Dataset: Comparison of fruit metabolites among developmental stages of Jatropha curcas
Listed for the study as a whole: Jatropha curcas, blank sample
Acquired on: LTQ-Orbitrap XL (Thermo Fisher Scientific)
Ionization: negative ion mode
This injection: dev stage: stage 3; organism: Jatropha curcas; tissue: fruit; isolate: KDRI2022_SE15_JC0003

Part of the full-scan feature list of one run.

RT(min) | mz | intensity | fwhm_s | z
56.24 | 939.565 | 6.8e4 | 31 | -
56.27 | 1109.854 | 9.0e4 | 36 | -
56.27 | 1143.678 | 8.1e4 | 24 | -
56.30 | 199.091 | 7.2e4 | 27 | -
56.33 | 1125.668 | 9.8e4 | 107 | 1
56.36 | 863.555 | 8.4e4 | 15 | -
56.42 | 322.122 | 1.9e5 | 605 | -
56.42 | 1010.579 | 1.1e5 | 44 | -
56.42 | 940.554 | 9.2e4 | 24 | -
56.45 | 865.547 | 1.2e5 | 196 | -
56.51 | 755.571 | 8.7e4 | 82 | -
56.57 | 989.831 | 1.2e5 | 247 | 1
56.63 | 1423.141 | 1.1e5 | 238 | -
56.69 | 999.860 | 2.0e5 | 298 | -
56.69 | 903.563 | 8.1e4 | 11 | -
56.75 | 1200.685 | 7.2e4 | 29 | -
56.78 | 1302.963 | 2.4e5 | 251 | 1
56.78 | 1000.863 | 1.7e5 | 273 | -
56.81 | 699.206 | 7.1e4 | 25 | -
56.90 | 789.608 | 4.0e5 | 7 | -
56.90 | 764.593 | 2.3e5 | 9 | -
